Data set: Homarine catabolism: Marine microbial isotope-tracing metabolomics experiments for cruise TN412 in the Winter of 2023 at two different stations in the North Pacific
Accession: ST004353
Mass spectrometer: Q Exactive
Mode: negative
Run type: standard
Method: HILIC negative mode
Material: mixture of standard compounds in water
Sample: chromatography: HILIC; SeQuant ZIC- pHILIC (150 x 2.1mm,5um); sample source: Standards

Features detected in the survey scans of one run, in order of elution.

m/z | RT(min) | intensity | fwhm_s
226.073 | 23.18 | 4.4e4 | 14
229.084 | 23.18 | 4.3e4 | 16
119.048 | 23.18 | 3.5e4 | 18
73.016 | 23.20 | 3.4e5 | 5
183.067 | 23.20 | 6.1e4 | 56
126.066 | 23.20 | 4.9e4 | 9
271.901 | 23.20 | 3.8e4 | 13
99.008 | 23.20 | 3.7e4 | 14
132.030 | 23.24 | 4.2e4 | 11
114.018 | 23.26 | 2.1e5 | 21
214.080 | 23.26 | 1.0e5 | 41
187.930 | 23.26 | 4.2e4 | 19
178.073 | 23.28 | 4.7e4 | 30
264.412 | 23.28 | 3.8e4 | 12
61.001 | 23.29 | 2.8e5 | 8
134.981 | 23.29 | 2.1e5 | 156
138.913 | 23.29 | 5.2e4 | 15
77.013 | 23.29 | 5.1e4 | 6
248.966 | 23.31 | 4.9e4 | 6
211.912 | 23.31 | 4.8e4 | 40
146.046 | 23.31 | 4.6e4 | 10
175.025 | 23.31 | 4.5e4 | 16
199.073 | 23.31 | 4.5e4 | 8
240.089 | 23.31 | 3.8e4 | 10
112.039 | 23.32 | 1.5e5 | 19
169.051 | 23.32 | 7.4e4 | 66
170.046 | 23.32 | 5.2e4 | 5
155.035 | 23.32 | 4.5e4 | 7
117.020 | 23.34 | 1.5e5 | 10
108.038 | 23.34 | 9.6e4 | 62
196.062 | 23.34 | 4.9e4 | 14
174.041 | 23.34 | 4.9e4 | 23
121.059 | 23.34 | 4.6e4 | 11
165.030 | 23.34 | 3.9e4 | 8
206.057 | 23.34 | 3.5e4 | 16
61.115 | 23.35 | 1.7e5 | 14
117.927 | 23.35 | 4.6e4 | 6
99.925 | 23.37 | 5.5e4 | 16
83.993 | 23.37 | 5.1e4 | 29
111.055 | 23.39 | 3.2e5 | 35
129.029 | 23.39 | 1.3e5 | 11
83.032 | 23.39 | 7.8e4 | 11
124.059 | 23.39 | 3.8e4 | 11
133.984 | 23.40 | 1.7e5 | 248
164.057 | 23.40 | 4.2e4 | 28
204.077 | 23.40 | 3.8e4 | 8
161.035 | 23.42 | 4.0e4 | 8
120.019 | 23.43 | 2.8e5 | 19
64.018 | 23.43 | 6.1e4 | 19
81.008 | 23.43 | 5.3e4 | 16
98.966 | 23.43 | 4.4e4 | 10
110.024 | 23.45 | 2.1e5 | 26
61.002 | 23.45 | 1.8e5 | 4
117.020 | 23.45 | 1.5e5 | 6
61.037 | 23.45 | 4.7e4 | 12
230.104 | 23.47 | 4.7e4 | 19
226.903 | 23.47 | 4.0e4 | 7
90.018 | 23.48 | 4.2e4 | 10
87.044 | 23.51 | 1.7e5 | 159
223.083 | 23.53 | 5.5e4 | 6
82.016 | 23.54 | 5.6e4 | 14
68.024 | 23.58 | 5.4e4 | 20
119.043 | 23.58 | 4.2e4 | 13
255.100 | 23.58 | 3.9e4 | 22
234.099 | 23.59 | 5.2e4 | 12
117.019 | 23.61 | 1.4e5 | 17
121.028 | 23.62 | 1.1e5 | 15
151.070 | 23.62 | 4.5e4 | 26
164.065 | 23.64 | 6.0e4 | 40
216.089 | 23.66 | 1.1e5 | 38
230.068 | 23.66 | 7.5e4 | 10
259.095 | 23.66 | 3.6e4 | 8
242.068 | 23.67 | 3.8e4 | 9
133.051 | 23.69 | 4.1e5 | 49
61.001 | 23.69 | 2.5e5 | 9
165.066 | 23.69 | 5.5e4 | 25
97.011 | 23.69 | 4.8e4 | 9
178.025 | 23.69 | 4.8e4 | 17
236.079 | 23.69 | 4.7e4 | 12
219.052 | 23.69 | 4.3e4 | 8
163.025 | 23.69 | 4.2e4 | 13
67.029 | 23.70 | 4.0e5 | 100
162.066 | 23.70 | 3.8e5 | 110
160.051 | 23.70 | 3.7e5 | 105
116.024 | 23.70 | 3.5e5 | 106
187.062 | 23.70 | 3.2e5 | 75
96.056 | 23.70 | 1.9e5 | 113
108.056 | 23.70 | 1.7e5 | 49
123.030 | 23.70 | 1.5e5 | 30
122.024 | 23.70 | 1.4e5 | 8
142.040 | 23.70 | 1.2e5 | 31
204.088 | 23.70 | 7.5e4 | 89
174.041 | 23.70 | 7.0e4 | 30
204.052 | 23.70 | 6.4e4 | 38
226.073 | 23.70 | 6.1e4 | 21
185.083 | 23.70 | 6.1e4 | 9
114.030 | 23.70 | 4.9e4 | 24
181.061 | 23.70 | 4.6e4 | 9
260.079 | 23.70 | 3.9e4 | 8
200.094 | 23.70 | 3.7e4 | 8
146.035 | 23.72 | 3.9e5 | 102
133.040 | 23.72 | 3.8e5 | 86
127.050 | 23.72 | 3.4e5 | 12
191.057 | 23.72 | 2.8e5 | 86
89.013 | 23.72 | 2.7e5 | 27
147.067 | 23.72 | 2.5e5 | 38
151.061 | 23.72 | 2.0e5 | 11
202.073 | 23.72 | 1.8e5 | 65
94.040 | 23.72 | 1.3e5 | 12
123.038 | 23.72 | 1.3e5 | 18
181.072 | 23.72 | 1.0e5 | 11
119.035 | 23.72 | 8.8e4 | 14
83.032 | 23.72 | 8.7e4 | 13
178.073 | 23.72 | 8.2e4 | 53
122.071 | 23.72 | 7.4e4 | 19
153.041 | 23.72 | 6.9e4 | 8
103.029 | 23.72 | 6.9e4 | 22
82.016 | 23.72 | 6.4e4 | 20
164.057 | 23.72 | 5.9e4 | 40
112.022 | 23.72 | 5.9e4 | 20
184.072 | 23.72 | 5.7e4 | 9
157.061 | 23.72 | 5.6e4 | 4
233.068 | 23.72 | 5.0e4 | 9
183.040 | 23.72 | 4.0e4 | 6
138.066 | 23.73 | 2.9e5 | 103
215.009 | 23.73 | 5.1e4 | 31
235.083 | 23.73 | 4.6e4 | 12
177.077 | 23.75 | 2.2e5 | 102
129.029 | 23.75 | 2.1e5 | 14
132.019 | 23.75 | 1.9e5 | 86
124.014 | 23.75 | 1.6e5 | 39
162.041 | 23.75 | 6.2e4 | 11
170.046 | 23.75 | 5.7e4 | 22
155.035 | 23.75 | 5.5e4 | 10
262.094 | 23.75 | 5.2e4 | 6
197.067 | 23.75 | 4.9e4 | 7
121.998 | 23.75 | 3.8e4 | 4
169.025 | 23.75 | 3.6e4 | 9
153.030 | 23.76 | 1.9e5 | 36
139.014 | 23.76 | 1.2e5 | 12
121.028 | 23.76 | 1.1e5 | 14
100.998 | 23.76 | 1.1e5 | 15
164.939 | 23.76 | 5.9e4 | 98
140.054 | 23.78 | 3.6e4 | 11
147.019 | 23.81 | 6.5e4 | 54
174.078 | 23.83 | 5.5e4 | 25
61.036 | 23.84 | 6.5e4 | 33
159.040 | 23.84 | 4.0e4 | 4
61.115 | 23.86 | 1.6e5 | 23
162.030 | 23.87 | 2.0e5 | 84
93.019 | 23.87 | 7.6e4 | 60
77.013 | 23.87 | 7.5e4 | 58
176.082 | 23.87 | 7.0e4 | 11
89.980 | 23.87 | 6.8e4 | 21
233.068 | 23.87 | 5.5e4 | 34
131.045 | 23.87 | 4.7e4 | 9
162.049 | 23.87 | 4.4e4 | 9
126.055 | 23.87 | 3.9e4 | 5
229.084 | 23.87 | 3.8e4 | 5
193.036 | 23.87 | 3.6e4 | 8
211.912 | 23.89 | 4.8e4 | 4
94.012 | 23.89 | 3.8e4 | 11
119.043 | 23.93 | 4.3e4 | 9
110.043 | 23.95 | 3.2e5 | 42
193.072 | 23.95 | 2.4e5 | 86
61.115 | 23.95 | 1.6e5 | 17
136.014 | 23.95 | 1.4e5 | 37
189.041 | 23.95 | 1.3e5 | 55
165.049 | 23.95 | 8.3e4 | 21
215.057 | 23.95 | 7.1e4 | 70
87.027 | 23.95 | 6.8e4 | 42
163.025 | 23.95 | 6.3e4 | 18
124.059 | 23.95 | 5.8e4 | 9
215.068 | 23.95 | 5.0e4 | 24
130.050 | 23.95 | 4.9e4 | 9
104.034 | 23.95 | 4.1e4 | 6
89.013 | 23.96 | 3.1e5 | 74
176.046 | 23.96 | 2.4e5 | 86
115.029 | 23.96 | 1.2e5 | 28
221.068 | 23.96 | 9.7e4 | 65
93.045 | 23.96 | 9.2e4 | 50
200.057 | 23.96 | 8.3e4 | 94
244.084 | 23.96 | 6.6e4 | 22
183.051 | 23.96 | 5.1e4 | 14
178.061 | 23.98 | 3.3e5 | 84
94.992 | 23.98 | 2.6e5 | 97
149.035 | 23.98 | 2.4e5 | 84
164.065 | 24.00 | 7.8e4 | 10
161.082 | 24.00 | 7.4e4 | 62
146.054 | 24.00 | 7.1e4 | 66
208.949 | 24.00 | 6.5e4 | 25
206.056 | 24.00 | 5.9e4 | 8
190.918 | 24.00 | 5.4e4 | 74
228.070 | 24.00 | 5.3e4 | 15
207.953 | 24.00 | 5.3e4 | 18
98.043 | 24.00 | 5.1e4 | 7
138.913 | 24.00 | 4.6e4 | 6
151.033 | 24.00 | 3.9e4 | 7
212.017 | 24.00 | 3.5e4 | 5
154.061 | 24.03 | 2.9e5 | 83
106.016 | 24.03 | 8.0e4 | 35
191.093 | 24.03 | 7.8e4 | 28
114.038 | 24.03 | 6.4e4 | 12
195.088 | 24.03 | 5.8e4 | 23
162.041 | 24.03 | 4.8e4 | 15
226.904 | 24.03 | 4.6e4 | 13
171.138 | 24.03 | 4.5e4 | 14
124.068 | 24.03 | 4.3e4 | 8
241.084 | 24.03 | 4.2e4 | 15
210.052 | 24.03 | 4.0e4 | 12
152.082 | 24.03 | 3.5e4 | 9
120.019 | 24.04 | 4.0e5 | 84
76.003 | 24.04 | 3.7e5 | 84
94.003 | 24.04 | 3.5e5 | 18
69.016 | 24.04 | 1.8e5 | 84
147.030 | 24.04 | 1.8e5 | 102
214.080 | 24.04 | 1.1e5 | 24
206.068 | 24.04 | 8.4e4 | 51
64.018 | 24.04 | 7.6e4 | 66
139.061 | 24.04 | 7.1e4 | 61
134.043 | 24.04 | 5.3e4 | 10
64.005 | 24.04 | 5.3e4 | 15
107.011 | 24.04 | 5.1e4 | 25
119.048 | 24.04 | 4.5e4 | 17
114.055 | 24.04 | 4.4e4 | 7
72.008 | 24.06 | 3.9e5 | 34
98.035 | 24.06 | 3.8e5 | 70
85.028 | 24.06 | 1.5e5 | 89
235.083 | 24.06 | 7.0e4 | 14
117.927 | 24.06 | 4.0e4 | 8
137.071 | 24.06 | 3.9e4 | 7
135.030 | 24.07 | 2.7e5 | 71
151.050 | 24.07 | 2.7e5 | 84
137.046 | 24.07 | 2.5e5 | 75
96.019 | 24.07 | 1.8e5 | 63
167.057 | 24.07 | 1.3e5 | 86
99.055 | 24.07 | 1.1e5 | 54
159.040 | 24.07 | 6.7e4 | 26
272.924 | 24.07 | 4.1e4 | 10
196.036 | 24.07 | 4.0e4 | 6
85.998 | 24.07 | 3.9e4 | 15
126.030 | 24.09 | 3.4e5 | 84
97.003 | 24.09 | 3.0e5 | 71
112.039 | 24.09 | 2.6e5 | 86
104.024 | 24.09 | 2.2e5 | 36
79.029 | 24.09 | 2.1e5 | 36
117.020 | 24.09 | 1.8e5 | 10
194.056 | 24.09 | 1.4e5 | 71
112.050 | 24.09 | 1.3e5 | 68
90.018 | 24.09 | 9.0e4 | 10
246.100 | 24.09 | 7.9e4 | 18
109.022 | 24.09 | 5.8e4 | 58
75.019 | 24.09 | 5.2e4 | 21
175.025 | 24.09 | 5.2e4 | 14
201.041 | 24.09 | 4.6e4 | 6
186.042 | 24.09 | 3.9e4 | 10
199.073 | 24.09 | 3.6e4 | 8
61.998 | 24.10 | 9.3e4 | 25
112.022 | 24.10 | 5.9e4 | 55
108.008 | 24.10 | 5.2e4 | 16
146.046 | 24.10 | 4.9e4 | 31
104.034 | 24.10 | 3.7e4 | 6
188.065 | 24.10 | 3.7e4 | 14
82.960 | 24.12 | 5.2e4 | 10
102.987 | 24.12 | 4.9e4 | 17
161.054 | 24.12 | 4.8e4 | 6
205.159 | 24.12 | 4.3e4 | 14
183.067 | 24.13 | 4.9e4 | 16
94.979 | 24.15 | 3.9e5 | 9
195.052 | 24.15 | 9.3e4 | 67
165.049 | 24.15 | 5.7e4 | 9
89.980 | 24.15 | 5.5e4 | 9
157.025 | 24.15 | 5.4e4 | 50
121.059 | 24.15 | 3.8e4 | 6
155.035 | 24.15 | 3.8e4 | 8
182.056 | 24.16 | 2.1e5 | 84
205.073 | 24.16 | 2.0e5 | 61
106.016 | 24.16 | 8.7e4 | 8
142.061 | 24.16 | 7.9e4 | 85
111.038 | 24.16 | 5.1e4 | 14
100.003 | 24.18 | 4.0e5 | 34
71.013 | 24.18 | 1.9e5 | 71
170.056 | 24.18 | 1.4e5 | 71
124.003 | 24.18 | 6.6e4 | 46
70.029 | 24.18 | 5.9e4 | 42
113.023 | 24.18 | 4.8e4 | 29
137.939 | 24.18 | 3.6e4 | 9
61.002 | 24.21 | 2.0e5 | 6
64.005 | 24.21 | 7.0e4 | 12
67.001 | 24.21 | 5.1e4 | 9
150.958 | 24.22 | 8.4e4 | 108
126.066 | 24.22 | 8.0e4 | 30
124.068 | 24.22 | 3.9e4 | 6
99.008 | 24.24 | 1.0e5 | 55
68.024 | 24.24 | 5.5e4 | 30
152.034 | 24.24 | 4.3e4 | 12
61.115 | 24.26 | 1.4e5 | 12
169.025 | 24.27 | 5.1e4 | 26
161.035 | 24.27 | 4.7e4 | 9
126.055 | 24.27 | 4.6e4 | 12
98.043 | 24.27 | 4.4e4 | 7
174.940 | 24.27 | 4.0e4 | 8
82.040 | 24.30 | 3.4e5 | 4
124.022 | 24.30 | 5.3e4 | 4
114.055 | 24.30 | 5.1e4 | 5
151.070 | 24.30 | 4.6e4 | 10
124.027 | 24.30 | 4.5e4 | 17
107.060 | 24.30 | 4.4e4 | 14
194.068 | 24.30 | 4.1e4 | 10
83.993 | 24.32 | 7.1e4 | 38
61.002 | 24.33 | 2.2e5 | 5
176.082 | 24.33 | 4.5e4 | 18
139.014 | 24.35 | 1.7e5 | 36
90.018 | 24.35 | 1.0e5 | 17
157.061 | 24.35 | 7.9e4 | 43
136.039 | 24.35 | 5.0e4 | 17
226.073 | 24.36 | 4.7e4 | 7
214.080 | 24.39 | 9.7e4 | 19
96.959 | 24.39 | 6.2e4 | 11
156.056 | 24.39 | 5.6e4 | 6
165.049 | 24.39 | 5.2e4 | 22
104.034 | 24.39 | 4.8e4 | 18
94.012 | 24.39 | 4.8e4 | 17
165.066 | 24.41 | 6.1e4 | 8
197.067 | 24.41 | 5.7e4 | 36
169.051 | 24.41 | 3.7e4 | 9
112.014 | 24.42 | 1.3e5 | 15
176.065 | 24.42 | 6.0e4 | 34
184.036 | 24.42 | 4.2e4 | 17
127.050 | 24.44 | 3.9e5 | 73
110.037 | 24.44 | 6.5e4 | 19
204.088 | 24.44 | 5.7e4 | 29
163.025 | 24.44 | 5.6e4 | 19
139.014 | 24.46 | 1.6e5 | 34
61.115 | 24.46 | 1.5e5 | 29
140.034 | 24.46 | 1.0e5 | 24
206.057 | 24.46 | 6.1e4 | 30
115.014 | 24.47 | 2.7e5 | 64
100.039 | 24.47 | 2.5e5 | 85
153.030 | 24.47 | 2.5e5 | 64
102.018 | 24.47 | 2.4e5 | 72
61.002 | 24.47 | 2.3e5 | 8
116.034 | 24.47 | 1.9e5 | 70
153.049 | 24.47 | 7.7e4 | 20
142.014 | 24.47 | 7.4e4 | 13
108.008 | 24.47 | 5.5e4 | 39
94.003 | 24.49 | 3.8e5 | 53
141.030 | 24.49 | 3.6e5 | 71
84.027 | 24.49 | 2.3e5 | 88
186.051 | 24.49 | 5.4e4 | 20
82.960 | 24.49 | 4.5e4 | 10
119.048 | 24.49 | 3.8e4 | 12
79.029 | 24.50 | 2.2e5 | 49
115.003 | 24.50 | 4.0e4 | 27
107.011 | 24.52 | 5.7e4 | 19
228.070 | 24.52 | 4.3e4 | 8
98.035 | 24.53 | 3.7e5 | 31
155.045 | 24.53 | 2.6e5 | 71
127.014 | 24.53 | 2.3e5 | 59
115.050 | 24.53 | 1.6e5 | 84
123.038 | 24.53 | 1.3e5 | 31
80.013 | 24.53 | 8.9e4 | 62
109.022 | 24.53 | 6.6e4 | 27
103.014 | 24.53 | 5.4e4 | 16
88.987 | 24.53 | 4.6e4 | 6
118.029 | 24.53 | 4.2e4 | 7
61.036 | 24.55 | 9.5e4 | 36
174.041 | 24.55 | 7.5e4 | 10
165.066 | 24.55 | 6.8e4 | 8
161.035 | 24.55 | 5.8e4 | 25
61.027 | 24.55 | 5.2e4 | 6
185.082 | 24.55 | 4.2e4 | 9
123.066 | 24.55 | 4.1e4 | 6
156.056 | 24.56 | 5.6e4 | 14
222.929 | 24.56 | 4.9e4 | 9
174.078 | 24.56 | 4.0e4 | 6
106.016 | 24.58 | 8.3e4 | 18
175.025 | 24.58 | 5.6e4 | 28
124.027 | 24.58 | 4.7e4 | 6
135.019 | 24.60 | 3.1e5 | 84
112.003 | 24.60 | 2.4e5 | 32
137.046 | 24.60 | 2.4e5 | 27
109.003 | 24.60 | 1.7e5 | 84
154.025 | 24.60 | 1.4e5 | 69
117.029 | 24.60 | 9.8e4 | 30
234.099 | 24.60 | 4.5e4 | 12
193.036 | 24.60 | 4.4e4 | 15
67.001 | 24.60 | 4.3e4 | 10
120.032 | 24.60 | 3.9e4 | 8
198.078 | 24.60 | 3.9e4 | 22
168.041 | 24.61 | 2.2e5 | 84
88.003 | 24.61 | 2.2e5 | 64
167.045 | 24.61 | 1.7e5 | 83
90.018 | 24.61 | 9.7e4 | 16
130.013 | 24.61 | 8.8e4 | 35
174.030 | 24.61 | 6.9e4 | 82
103.039 | 24.61 | 5.3e4 | 24
157.011 | 24.63 | 4.9e4 | 12
210.052 | 24.63 | 4.5e4 | 21
201.041 | 24.63 | 4.1e4 | 6
